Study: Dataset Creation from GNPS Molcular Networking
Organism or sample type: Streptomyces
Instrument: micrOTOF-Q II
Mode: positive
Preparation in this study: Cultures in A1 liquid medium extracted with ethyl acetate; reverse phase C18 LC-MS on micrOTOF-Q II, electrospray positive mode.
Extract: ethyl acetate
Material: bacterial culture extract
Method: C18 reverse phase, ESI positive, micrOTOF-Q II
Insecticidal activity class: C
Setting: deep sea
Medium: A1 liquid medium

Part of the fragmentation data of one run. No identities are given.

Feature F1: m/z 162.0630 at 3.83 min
145.054, 53 | 130.053, 57 | 115.048, 54
107.049, 100 | 105.071, 93 | 94.031, 42
93.023, 33

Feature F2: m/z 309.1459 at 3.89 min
309.150, 4 | 293.157, 73 | 292.139, 13
291.135, 100 | 287.037, 5 | 179.086, 6
136.060, 20 | 125.068, 5 | 123.078, 22
122.074, 6 | 119.041, 4 | 115.088, 43
108.048, 43 | 107.043, 6 | 101.076, 5
100.071, 16 | 98.056, 41 | 96.061, 5

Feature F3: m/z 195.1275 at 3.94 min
149.113, 43 | 135.058, 37 | 134.063, 38
132.067, 35 | 124.072, 39 | 122.063, 39
116.001, 43 | 113.038, 34 | 109.086, 43
108.074, 72 | 107.071, 32 | 106.058, 76
104.050, 46 | 102.042, 32 | 100.089, 53
99.073, 42 | 96.030, 53 | 91.052, 100

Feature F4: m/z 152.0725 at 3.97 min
136.936, 16 | 126.054, 49 | 120.051, 27
117.058, 49 | 111.050, 51 | 110.072, 34
107.053, 100 | 106.051, 36

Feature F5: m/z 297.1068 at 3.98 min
282.073, 36 | 281.128, 27 | 280.099, 40
279.092, 38 | 278.110, 17 | 270.068, 18
264.207, 23 | 255.121, 19 | 253.104, 26
165.100, 28 | 136.063, 17 | 127.066, 18
126.074, 20 | 123.075, 83 | 122.068, 41
113.119, 19 | 100.074, 100 | 96.054, 22

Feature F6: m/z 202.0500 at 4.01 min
160.087, 3 | 155.123, 3 | 144.083, 3
129.101, 3 | 128.062, 2 | 126.051, 3
125.068, 12 | 124.075, 6 | 123.078, 100
117.054, 3 | 112.107, 3 | 108.064, 3
107.049, 4 | 101.077, 13 | 100.071, 19
98.087, 3 | 95.050, 4 | 89.036, 2

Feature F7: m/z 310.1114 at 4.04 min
293.153, 21 | 292.113, 15 | 291.134, 27
279.135, 16 | 276.099, 14 | 180.078, 16
167.060, 14 | 136.060, 100 | 126.066, 14
122.064, 48 | 119.049, 25 | 115.078, 15
111.059, 19 | 110.035, 45 | 107.055, 38
101.065, 15 | 100.071, 72 | 94.033, 29

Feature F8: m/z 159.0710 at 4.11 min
133.066, 20 | 132.068, 16 | 131.066, 22
130.065, 96 | 129.052, 15 | 118.042, 20
117.936, 13 | 115.045, 14 | 112.015, 13
104.084, 19 | 103.051, 100 | 102.041, 42
100.019, 60 | 99.014, 25 | 98.009, 36
97.070, 15 | 91.046, 13 | 89.029, 16

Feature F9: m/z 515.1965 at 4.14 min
448.142, 5 | 399.154, 5 | 373.046, 5
319.050, 5 | 310.110, 5 | 300.094, 4
297.138, 6 | 297.039, 4 | 286.126, 5
285.120, 9 | 271.104, 13 | 270.099, 26
269.093, 100 | 268.105, 13 | 267.094, 13
266.122, 6 | 123.079, 6 | 110.076, 7

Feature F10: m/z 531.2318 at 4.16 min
529.385, 2 | 452.103, 3 | 297.141, 2
287.162, 5 | 287.074, 3 | 286.130, 19
285.133, 100 | 283.115, 5 | 277.112, 2
269.084, 5 | 268.107, 3 | 267.119, 3
130.064, 2 | 123.066, 3 | 120.080, 4
110.070, 24

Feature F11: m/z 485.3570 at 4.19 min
485.356, 100 | 468.265, 2 | 441.079, 2
425.132, 2 | 403.020, 2 | 395.118, 2
365.171, 2 | 317.132, 2 | 306.101, 3
285.130, 5 | 277.110, 4 | 269.097, 2
253.940, 2 | 217.090, 2 | 148.058, 2
111.045, 3 | 103.091, 3 | 102.089, 24

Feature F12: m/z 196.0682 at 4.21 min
152.069, 43 | 148.080, 50 | 137.074, 66
124.106, 44 | 123.065, 65 | 122.057, 44
121.044, 95 | 115.043, 100 | 112.009, 67
111.000, 42 | 108.046, 89 | 106.035, 47
103.042, 48 | 100.068, 61 | 97.989, 54
97.072, 59 | 96.051, 44 | 94.036, 82
